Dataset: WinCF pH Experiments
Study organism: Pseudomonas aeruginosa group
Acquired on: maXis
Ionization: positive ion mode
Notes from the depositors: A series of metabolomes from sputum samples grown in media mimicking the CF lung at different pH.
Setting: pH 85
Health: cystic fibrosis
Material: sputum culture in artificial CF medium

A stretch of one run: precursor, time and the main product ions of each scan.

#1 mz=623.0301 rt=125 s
#Peak m/z	Abund
125.9888	13
172.9880	15
206.9652	15
261.1570	16
359.2103	16
415.9624	14
448.9638	12
452.2170	14
455.4140	13
455.9954	16
457.9614	12
477.9849	30
478.9913	12
491.1088	12
540.0032	57
540.0694	11
541.0111	19
542.0037	12
557.9991	21
568.9252	11
621.0545	11
623.0323	100

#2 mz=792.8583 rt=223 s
#Peak m/z	Abund
166.0862	6
184.0703	8
217.1160	9
229.1543	100
230.1533	14
230.1765	8
235.0940	7
308.1042	7
328.2264	8
371.1612	7
378.3608	11
443.2595	8
444.8218	7
472.2431	7
474.2322	8
541.2558	6
560.2411	9
622.9450	6
644.0118	6
698.2750	10
745.3139	7
790.4151	7

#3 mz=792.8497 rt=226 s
#Peak m/z	Abund
121.9569	6
197.0670	6
203.1517	7
217.1191	11
229.1551	100
230.1609	25
231.1592	11
302.1497	6
312.1545	6
328.2219	11
340.1413	6
360.1238	6
451.2215	6
456.1837	7
473.1985	6
491.2471	6
584.2098	7
585.2192	8
699.2433	18
699.3653	6
770.3308	6
787.3928	7

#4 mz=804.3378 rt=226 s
#Peak m/z	Abund
116.0699	5
216.0952	4
217.1191	10
229.1549	100
230.1560	15
231.1611	6
328.2166	8
386.2156	6
456.1752	5
460.1577	5
470.7284	6
474.2152	8
559.2249	4
560.2509	5
584.2291	8
585.2529	5
587.2117	5
638.2192	5
699.2426	5
701.3326	6
742.3815	5
798.3094	5

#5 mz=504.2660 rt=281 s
#Peak m/z	Abund
165.1241	10
202.1439	8
211.1500	8
218.1009	11
230.1007	8
285.1535	8
304.7390	15
332.2825	9
396.1809	13
419.2613	9
452.2682	7
461.2873	8
467.3523	9
478.9005	9
485.5528	14
486.2484	6
486.5564	10
488.2722	7
488.3074	12
502.3441	6
502.4644	11
504.2673	100

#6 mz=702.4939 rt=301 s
#Peak m/z	Abund
125.0048	13
184.0708	44
184.1133	15
265.1331	19
283.8828	13
288.2889	100
289.2923	34
289.3242	13
325.2223	14
337.2105	18
349.0664	12
366.1458	20
372.3412	12
374.3230	14
397.2025	13
415.2296	12
421.1562	12
431.4079	15
437.1910	13
442.9618	14
597.4763	16
644.0140	12

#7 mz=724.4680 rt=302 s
#Peak m/z	Abund
142.9334	9
217.1187	10
245.0939	10
251.1210	9
309.1613	12
310.2848	9
359.2184	10
372.8285	9
381.1726	9
413.0493	10
416.3077	14
427.0385	10
437.1923	100
438.0390	10
438.2010	34
439.2198	19
440.1674	12
450.9631	10
543.4957	11
575.1349	11
575.3924	10
600.8871	10

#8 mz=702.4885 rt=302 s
#Peak m/z	Abund
56.0631	11
85.9077	10
119.0893	10
130.0824	10
184.0726	55
203.1089	9
220.0929	12
245.1593	11
288.2894	100
288.3479	13
289.2902	16
303.2291	9
310.2638	9
317.3271	13
389.2443	10
424.9585	12
425.1552	9
496.9414	10
525.7691	10
579.9816	10
581.1331	10
644.0093	12

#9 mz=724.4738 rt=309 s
#Peak m/z	Abund
133.1105	15
134.9977	14
149.1352	11
181.0620	15
222.8765	15
236.1340	12
301.2271	13
309.1303	11
309.2701	12
313.0815	15
337.2103	11
356.1131	12
415.1322	13
417.8257	11
419.0863	17
437.1909	100
437.2861	11
438.1950	33
444.0500	14
509.8431	11
517.0768	13
607.2280	14

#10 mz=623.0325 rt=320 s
#Peak m/z	Abund
104.9871	24
184.0677	18
209.1046	19
324.2736	19
350.0184	19
355.2141	18
391.9713	19
393.9612	21
393.9888	19
437.1899	58
438.7888	17
455.9968	34
477.1022	19
477.9851	35
478.9754	40
504.0930	20
515.2037	22
540.0092	33
558.0191	29
602.9948	23
606.2598	18
623.0347	100

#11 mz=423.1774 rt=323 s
#Peak m/z	Abund
117.1063	12
121.0977	11
129.0890	8
142.9382	100
142.9619	15
144.9294	8
144.9509	14
147.0815	11
160.0903	9
184.0755	7
185.1287	12
212.2375	8
220.1400	10
227.9409	8
244.2606	8
248.1155	10
302.2146	10
323.2143	8
335.1767	8
343.2012	8
349.2818	7
355.2135	8

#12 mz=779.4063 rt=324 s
#Peak m/z	Abund
163.9718	5
183.1465	5
184.9532	5
244.1242	5
281.2537	5
296.8586	5
298.2688	5
299.2746	6
303.2287	100
304.2295	30
305.2419	6
321.2350	14
349.3008	5
367.2196	5
415.2179	5
420.1925	5
437.2131	10
438.1797	5
439.1967	6
443.8706	5
461.1299	7
465.1382	5

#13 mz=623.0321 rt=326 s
#Peak m/z	Abund
137.0216	18
140.1384	17
228.0972	17
246.9148	17
286.2423	20
304.2294	18
311.3188	17
323.1574	18
335.2534	18
339.2432	21
426.3326	16
439.2299	23
442.9412	18
474.2232	19
475.9948	18
540.0007	51
541.0359	22
569.5999	17
577.2776	17
612.5696	18
619.6003	18
623.0362	100

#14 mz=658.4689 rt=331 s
#Peak m/z	Abund
119.0850	8
211.0666	7
219.1476	7
225.1111	7
226.2428	7
244.1212	8
244.2636	100
245.1185	8
245.2663	21
254.8837	7
265.0461	9
317.3311	8
345.1894	7
371.2991	7
394.9204	7
419.1114	7
437.1936	31
438.1799	8
449.2810	7
467.9849	7
483.9605	7
635.0791	7

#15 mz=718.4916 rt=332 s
#Peak m/z	Abund
91.0547	5
127.0557	4
184.0730	8
275.2027	5
286.2795	6
302.2554	5
303.2803	4
304.2843	100
305.2885	16
306.2861	7
306.3195	5
366.8084	4
427.9761	5
429.2271	4
437.1970	16
438.2032	4
472.1955	6
503.2051	5
508.1309	5
565.1637	5
578.5180	4
626.7959	6

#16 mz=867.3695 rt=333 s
#Peak m/z	Abund
167.0400	8
197.9771	10
199.0638	10
226.0688	10
314.1373	9
412.1725	9
415.2128	8
437.2056	10
438.1965	9
452.8510	11
453.1664	100
454.1683	28
455.1602	21
455.2402	9
456.1711	9
461.1502	8
497.9028	9
574.0811	8
605.5927	8
616.5007	10
621.9664	7
791.9619	8

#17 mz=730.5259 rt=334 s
#Peak m/z	Abund
136.0111	10
165.0423	9
184.0699	15
243.1340	10
281.1596	8
299.7728	9
303.2361	10
311.1815	8
314.3315	9
316.3204	100
317.3283	36
318.2973	11
319.2714	8
319.3235	10
369.2137	9
416.2951	11
437.1891	17
440.2546	8
451.1822	10
555.0858	8
572.9198	9
668.5178	9

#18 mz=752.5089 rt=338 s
#Peak m/z	Abund
140.0656	6
150.8690	5
165.0862	6
184.0719	6
203.0668	5
221.9403	7
323.1829	5
340.3173	5
394.9168	5
415.2588	6
437.1951	100
438.1936	31
438.2646	5
439.1998	11
440.2101	5
441.3121	5
453.1560	5
456.2008	5
471.2548	6
472.2521	6
487.2155	5
615.3386	5

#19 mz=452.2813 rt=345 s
#Peak m/z	Abund
112.0493	10
121.0980	10
123.0768	9
135.1228	8
154.1411	7
240.9607	9
244.1214	7
259.1254	8
277.1949	8
311.2519	18
312.2924	100
313.2946	55
319.1967	9
329.2503	8
347.1721	13
359.0497	8
361.2187	8
377.2948	7
384.2104	8
384.2883	10
405.1721	8
419.1769	7

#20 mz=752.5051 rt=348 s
#Peak m/z	Abund
142.9503	6
184.0768	9
273.0044	6
301.2898	5
303.1109	5
319.1823	5
319.2320	6
337.1015	6
337.2256	5
392.3060	8
393.3027	7
437.1166	6
437.1949	100
437.2766	6
438.2022	29
439.2002	13
461.0918	5
469.3105	7
520.3375	6
545.4539	6
622.1369	6
648.6157	5

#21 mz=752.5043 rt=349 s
#Peak m/z	Abund
123.0436	9
131.0706	12
155.0108	11
184.0666	11
206.0573	12
217.0486	9
289.1790	11
316.2660	8
337.0963	10
337.9009	10
338.3071	10
346.9419	11
357.0557	10
384.3072	8
437.1935	100
438.1935	35
439.2549	9
480.8779	9
494.8436	11
498.1300	9
655.3757	9
657.1733	9

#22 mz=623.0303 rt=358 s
#Peak m/z	Abund
125.9891	22
129.0485	26
149.1353	21
186.9644	20
269.9419	30
305.1384	23
307.2196	27
309.2144	21
338.1932	23
341.2377	25
356.9504	23
365.2831	20
393.9759	24
458.0104	21
477.9945	40
517.2615	22
522.2792	24
540.0048	49
541.0247	39
544.3210	22
598.2833	22
623.0287	100

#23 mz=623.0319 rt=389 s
#Peak m/z	Abund
110.0715	24
124.0022	25
147.0838	24
177.1038	26
197.1921	37
203.0889	30
258.1208	27
271.2225	29
280.9164	30
283.0179	43
322.2401	37
323.1480	28
355.2191	31
365.1717	28
443.2585	56
540.0061	87
540.1223	27
540.5011	28
540.9930	30
558.0164	26
561.3461	24
623.0243	100

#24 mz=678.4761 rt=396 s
#Peak m/z	Abund
124.9973	9
133.0871	25
134.0871	9
177.1104	23
184.0743	100
185.0723	14
230.8705	13
267.1211	11
284.2951	10
291.2244	32
328.3523	10
335.2308	9
336.2805	10
344.2291	9
364.2581	9
366.2488	10
380.1684	11
381.2117	9
395.1770	9
403.2871	9
492.8779	10
662.3811	9

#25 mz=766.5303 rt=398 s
#Peak m/z	Abund
68.9959	15
131.0748	20
133.0866	100
135.0877	13
175.0949	32
177.1145	52
184.0718	77
185.0763	21
211.1471	15
219.1254	19
237.1400	13
247.1176	13
247.2098	15
291.2256	25
309.1888	16
327.2075	13
339.2857	13
341.3036	18
510.1932	15
628.0643	13
749.5068	16
762.5922	13

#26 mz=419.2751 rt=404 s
#Peak m/z	Abund
104.1069	14
119.0915	14
137.0494	16
156.0692	12
159.1160	13
171.0616	12
172.1187	12
175.0703	16
177.0860	13
180.9925	15
182.1925	12
184.0751	21
229.0526	11
255.9730	15
270.2749	18
271.2922	12
276.1627	14
285.1166	13
293.1364	18
294.1520	11
339.2064	12
419.2755	100

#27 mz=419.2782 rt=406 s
#Peak m/z	Abund
102.0674	13
115.0696	8
142.0578	8
145.0180	10
155.0651	21
160.0324	10
184.0699	10
187.0213	8
210.0885	8
272.8036	10
275.1264	11
277.1082	11
283.1899	10
289.1146	8
293.1438	8
313.2083	12
329.0656	9
350.2781	9
359.1241	8
380.2611	8
387.8533	12
419.2778	100

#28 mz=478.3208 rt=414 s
#Peak m/z	Abund
102.9803	8
166.1039	7
180.1084	8
195.1210	7
203.1003	9
206.0943	8
211.1125	7
224.2616	7
234.9169	8
252.9007	7
261.1510	8
280.1076	7
307.0927	7
307.2286	8
341.1972	7
344.9711	7
391.2233	7
399.1102	7
417.1395	7
423.3070	9
463.3346	7
478.3217	100

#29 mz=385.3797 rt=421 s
#Peak m/z	Abund
79.9621	11
104.9930	13
114.0568	13
121.1064	12
129.1048	11
131.9160	11
156.1312	13
164.9223	13
185.1368	15
186.1063	12
289.2429	11
292.3036	12
293.1811	12
323.1356	11
324.3280	100
324.3946	11
325.3321	31
328.2331	12
355.2246	11
355.3895	13
360.2550	13
369.1413	11

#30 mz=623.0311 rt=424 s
#Peak m/z	Abund
133.0648	34
184.0747	32
199.0698	34
270.2784	34
270.3203	28
271.2306	65
271.3084	31
272.2311	31
293.2053	32
295.2032	43
321.2421	31
324.3234	32
343.2222	34
440.4065	30
454.4060	31
475.9823	47
539.9994	37
547.1817	31
561.1821	29
619.4531	33
620.4328	32
623.0287	100

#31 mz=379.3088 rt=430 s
#Peak m/z	Abund
105.0705	12
112.1080	8
112.9916	11
121.0671	8
139.1143	8
149.0577	8
164.9148	9
167.1071	11
182.0799	7
184.0748	15
196.0960	8
208.2086	8
209.0498	11
234.9902	10
260.2428	11
264.2686	9
268.1649	8
309.1760	7
323.2003	10
333.2618	11
359.2638	11
379.3080	100

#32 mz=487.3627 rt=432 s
#Peak m/z	Abund
121.1065	8
133.0831	21
137.0378	9
149.0601	9
163.1481	11
165.1089	9
173.0825	8
184.0675	8
194.1505	9
220.9254	8
221.1293	11
238.8206	8
244.2608	8
258.1499	10
264.2892	9
271.3186	8
286.1684	8
306.1601	9
363.3709	9
371.1992	9
443.3303	8
487.3619	100

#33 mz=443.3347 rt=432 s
#Peak m/z	Abund
123.1185	14
152.1532	12
156.1537	17
160.0225	12
163.0161	13
167.1226	12
184.0729	15
215.9897	12
220.0518	14
247.1022	13
254.1320	12
255.1311	14
261.1383	14
265.1981	13
270.2719	13
296.2800	16
331.2153	13
337.2107	23
379.3355	12
384.2565	12
424.3033	15
443.3344	100

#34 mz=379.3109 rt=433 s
#Peak m/z	Abund
105.0725	8
109.1082	7
122.0687	6
148.1006	7
176.1556	11
180.0898	7
182.0826	8
184.0778	8
184.0819	13
195.0865	7
210.9711	10
235.1760	7
245.7479	8
247.9152	8
261.0964	7
269.0999	7
271.0861	9
283.2904	7
333.1928	7
343.2221	9
377.3481	7
379.3116	100

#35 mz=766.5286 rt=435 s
#Peak m/z	Abund
125.0077	9
184.0752	100
185.0784	24
186.0739	9
188.8390	8
189.1095	9
229.1430	9
270.3012	10
270.3274	12
287.2285	9
304.9682	8
330.2929	9
343.2177	9
467.3686	13
468.3783	14
589.4803	9
604.2785	9
607.4720	12
627.5231	14
645.0204	8
749.5248	9
763.6041	14

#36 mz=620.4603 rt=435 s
#Peak m/z	Abund
119.0828	23
138.0355	24
155.0058	28
224.1694	25
260.1690	21
265.2466	31
268.1291	26
271.2262	68
282.2843	22
288.7126	30
290.9258	24
321.2367	100
322.2435	21
322.2789	21
336.2549	24
349.1854	45
351.2909	21
439.4294	21
478.0032	21
540.0012	26
555.0303	21
604.6010	22

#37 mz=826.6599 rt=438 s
#Peak m/z	Abund
75.9176	6
104.1130	5
125.0005	5
126.0560	7
184.0432	5
184.0739	100
185.0732	15
264.2687	5
265.2724	7
270.3044	5
295.1655	5
364.3869	5
420.3163	5
490.3478	5
492.3306	5
551.5189	5
602.5792	5
628.5803	6
646.6053	6
687.6151	8
706.4099	5
810.7032	5

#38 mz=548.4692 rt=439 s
#Peak m/z	Abund
133.0715	10
140.1453	11
143.0499	12
219.1718	59
220.1750	16
251.1209	11
253.1979	11
256.2339	11
265.2788	13
270.2801	95
271.2825	14
272.1047	10
288.3107	17
289.3072	12
305.2093	17
313.2223	10
335.2204	11
351.2050	10
401.2455	15
452.7841	10
506.3037	12
548.4653	100

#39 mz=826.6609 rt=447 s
#Peak m/z	Abund
147.0622	13
148.8999	13
156.1114	11
169.0940	12
184.0742	100
184.1267	11
185.0720	11
264.2831	12
366.1445	20
426.2255	11
497.3092	11
503.2624	12
550.6508	11
551.5341	13
552.6022	13
554.3278	13
557.4303	14
565.5567	14
628.6028	12
810.6912	15
825.1393	18
826.6574	14

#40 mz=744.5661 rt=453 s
#Peak m/z	Abund
124.9960	5
158.8755	7
168.0645	6
182.0237	6
184.0729	100
205.0883	6
265.2532	12
325.2784	6
339.2816	8
392.3057	6
404.3857	6
455.3897	7
475.2801	6
560.4855	6
599.5582	9
601.5229	6
602.5455	6
603.5334	10
604.5456	10
605.5591	28
606.5585	13
683.5222	6

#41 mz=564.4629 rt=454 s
#Peak m/z	Abund
104.1049	25
166.0834	14
184.0786	16
193.1242	15
207.1314	14
219.1770	100
223.8272	17
236.2410	15
266.1505	14
270.2777	52
271.2802	22
297.2386	14
305.2097	30
307.2217	14
335.2423	17
392.3289	17
421.3602	16
507.3746	20
508.3948	25
549.3380	14
562.6424	14
564.4549	39

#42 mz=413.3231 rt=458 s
#Peak m/z	Abund
100.0283	12
121.0668	13
125.0046	9
133.0736	9
137.1353	9
144.0761	9
145.0752	11
147.1101	10
149.0282	10
153.1352	12
155.1465	9
184.0725	20
219.1763	13
261.1569	11
264.2724	9
276.0499	9
298.2623	11
300.2846	11
301.1335	10
301.1600	11
394.4075	12
413.3191	100

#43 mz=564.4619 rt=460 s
#Peak m/z	Abund
139.1093	14
184.0726	20
219.1739	77
235.0964	12
237.1123	11
237.1506	14
258.2786	13
261.0607	11
265.1485	13
267.1855	13
270.2788	96
271.2827	26
286.3054	15
288.2905	11
298.3131	14
305.2065	29
306.2281	12
325.2106	11
325.2846	11
368.3624	11
508.3921	38
564.4638	100

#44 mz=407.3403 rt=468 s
#Peak m/z	Abund
103.0730	4
124.9981	6
133.0875	8
133.9695	3
140.0723	3
181.1582	4
182.0816	5
183.0869	4
184.0733	14
184.1077	4
233.9155	4
258.2805	4
264.2640	12
265.2592	5
272.1701	4
274.0919	4
292.2944	3
294.3121	4
307.2353	4
351.1862	3
360.2888	4
407.3419	100

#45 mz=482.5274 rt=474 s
#Peak m/z	Abund
96.0820	11
123.1143	10
132.1055	12
151.1273	10
175.1331	11
178.0944	13
215.0505	12
226.2536	16
227.2579	10
230.2723	10
254.2841	16
255.2845	14
258.2823	18
272.1732	10
283.3210	12
286.3090	12
323.3461	11
415.7962	12
464.5232	15
465.5140	26
480.4092	10
482.5269	100

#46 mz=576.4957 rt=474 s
#Peak m/z	Abund
119.1347	15
156.0789	12
206.0911	12
219.1754	55
222.1587	18
296.9743	14
298.3066	62
298.7032	14
299.3091	52
303.1410	12
305.2037	14
307.1933	13
307.2455	13
309.1334	16
316.3183	14
329.1985	12
333.2287	13
341.2407	14
373.2425	12
441.3018	12
454.1931	12
576.4973	100

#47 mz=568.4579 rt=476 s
#Peak m/z	Abund
102.0925	11
112.1141	13
163.0867	13
169.0808	13
181.0778	11
197.0723	12
211.1468	11
231.1418	14
271.1052	12
282.3071	12
286.3179	13
287.3087	11
297.1619	11
298.0096	11
298.3098	73
298.3512	21
299.3172	48
303.2344	13
316.3241	26
340.2280	11
367.3443	12
568.4598	100

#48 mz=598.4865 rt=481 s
#Peak m/z	Abund
90.0710	12
128.1085	13
133.0857	100
135.0092	11
135.0831	13
137.1285	11
155.0824	12
171.1109	12
177.1131	14
211.2425	11
259.2882	12
272.1473	14
279.1602	11
286.3168	13
299.2914	21
301.1384	11
301.2030	10
304.2083	11
329.1953	12
333.2071	14
343.2343	11
355.2959	14

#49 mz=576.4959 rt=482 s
#Peak m/z	Abund
95.0852	7
133.0899	7
147.1079	7
204.1513	9
219.1750	33
222.1767	7
241.0990	8
260.1817	8
266.2898	8
273.1681	9
282.3108	8
294.1792	8
295.1517	7
297.9346	7
298.3110	65
299.3075	16
301.1995	13
305.2106	17
307.2268	8
419.8272	8
535.4253	7
576.4963	100

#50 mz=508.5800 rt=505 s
#Peak m/z	Abund
162.9471	10
184.0724	15
199.1478	13
227.1249	11
254.2765	14
256.2970	13
258.2829	18
268.2958	19
282.0465	12
282.3170	19
286.3114	27
287.3100	10
292.1945	13
315.2408	11
327.9589	10
333.2682	10
359.2628	10
377.2121	10
387.1717	10
397.3442	10
493.5651	11
508.5798	100

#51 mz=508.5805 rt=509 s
#Peak m/z	Abund
133.1104	7
135.1176	8
141.1517	6
155.0154	7
179.1039	7
184.0735	6
197.1305	6
219.1205	6
247.2424	6
251.1112	7
254.2909	10
256.2640	21
278.1711	6
282.3169	14
285.3277	6
286.3178	6
354.8498	7
362.2949	6
381.7777	8
480.4106	7
492.5636	16
508.5786	100

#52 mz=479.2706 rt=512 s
#Peak m/z	Abund
122.0729	20
123.1184	19
125.0825	19
133.0851	26
147.0766	21
151.0932	20
164.0530	21
167.1275	19
171.0745	22
181.1555	20
186.0819	18
226.2541	26
230.2474	40
240.2792	20
253.1345	19
254.2848	100
258.2749	80
286.3167	34
310.3546	22
311.3061	20
464.5172	69
477.4384	22

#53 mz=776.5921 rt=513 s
#Peak m/z	Abund
146.9837	8
164.0098	4
184.0730	100
184.1167	5
185.0753	15
277.2208	4
297.1221	4
321.1949	4
369.2752	4
387.2977	4
477.3403	4
482.5418	4
520.4972	4
537.5019	4
597.4902	9
615.4902	4
633.5683	5
635.5726	4
714.4593	6
721.4788	11
770.6280	5
774.5997	6

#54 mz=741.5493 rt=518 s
#Peak m/z	Abund
100.9332	7
124.9982	9
134.0733	8
138.0613	6
164.0126	6
184.0741	100
184.2025	7
185.0753	8
245.2311	6
282.2144	6
313.2720	5
341.3004	7
364.3152	7
494.4724	6
558.4865	10
579.3094	7
603.5327	13
604.5276	12
617.5143	6
682.4786	24
683.4861	8
741.5595	9

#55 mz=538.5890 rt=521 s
#Peak m/z	Abund
122.1034	5
155.0176	6
184.0722	6
226.2478	6
262.1469	6
282.2803	7
282.3171	14
285.1795	6
286.2547	6
286.3064	12
287.3049	5
301.1573	6
347.8816	6
398.3548	8
409.2632	7
482.5193	7
519.3696	6
520.5771	10
522.5408	8
536.5052	6
536.5466	7
538.5878	100

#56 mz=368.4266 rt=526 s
#Peak m/z	Abund
63.8994	10
91.0527	12
97.1098	9
98.0700	12
105.0716	8
134.1077	10
139.1189	11
144.1289	10
147.1176	10
158.1196	8
159.1134	8
184.0728	7
205.1963	8
211.2021	6
213.1129	6
247.2489	8
269.1030	6
273.1485	7
322.9714	6
324.3253	7
348.3129	9
368.4247	100

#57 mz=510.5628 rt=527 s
#Peak m/z	Abund
110.0736	9
160.1178	10
188.0747	8
194.8543	10
213.0983	10
241.1451	8
254.2855	30
258.2769	14
259.2831	8
268.3058	10
282.3145	13
283.1328	9
286.3125	13
311.1850	9
313.2045	8
334.2418	8
451.3469	8
465.3345	8
507.5027	8
508.5836	100
508.6596	11
510.5643	56

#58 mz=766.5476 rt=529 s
#Peak m/z	Abund
120.9640	3
124.9973	5
126.0512	3
127.0015	3
155.0202	4
184.0730	100
184.1084	4
185.0761	12
186.0748	14
286.3155	3
367.3202	3
454.4912	4
482.5396	4
523.4323	3
603.5229	3
623.5109	16
624.5135	5
625.4932	4
709.5162	4
758.5528	3
762.5929	4
763.6105	8

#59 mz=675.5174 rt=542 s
#Peak m/z	Abund
109.0998	7
142.1620	7
167.0335	16
184.0740	21
264.2695	8
284.2411	7
286.3052	8
286.3529	8
322.2393	9
322.8319	9
325.2758	7
337.0971	8
351.2496	7
375.3310	8
377.2692	12
378.2943	7
408.2877	11
467.3435	8
496.3165	7
658.5234	7
673.5126	9
675.5164	100

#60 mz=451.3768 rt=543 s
#Peak m/z	Abund
107.0705	22
124.0775	21
140.0841	23
180.1830	29
212.2380	23
226.2514	46
229.1398	28
230.2463	83
254.2799	100
258.2802	23
258.2901	26
282.3166	37
291.1425	24
291.7363	25
294.3189	21
295.2916	24
324.3695	22
340.3237	23
361.2516	24
382.3336	26
392.3405	23
436.4903	89

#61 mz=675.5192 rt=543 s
#Peak m/z	Abund
135.0836	16
149.0240	15
184.0742	58
193.1192	17
263.2374	14
263.8021	17
265.1371	17
298.2581	18
299.1995	14
311.1552	18
311.2633	14
326.2816	14
338.2781	15
352.3096	14
355.2895	15
365.2042	15
391.2834	14
405.3263	14
451.3908	15
537.5449	15
539.5977	15
675.5201	100

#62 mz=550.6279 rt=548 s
#Peak m/z	Abund
113.0571	12
117.0934	11
151.1519	10
155.0502	10
184.0701	10
201.0405	10
225.2330	10
237.1768	14
254.2491	10
264.2809	12
271.2823	10
278.2567	10
284.2952	12
288.2837	11
296.3242	11
313.2681	10
338.2954	11
419.0050	10
509.3185	17
510.3081	10
548.3721	18
550.6279	100

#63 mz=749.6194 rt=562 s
#Peak m/z	Abund
62.9558	3
121.0758	3
144.0692	3
184.0729	100
185.0752	15
199.1677	3
203.1796	3
265.2532	3
270.2912	4
303.2383	3
319.3236	5
339.2770	3
339.3051	3
361.2735	4
482.5323	4
522.5952	3
605.5493	11
606.5547	13
694.5060	3
703.6544	3
747.5519	3
749.6247	4
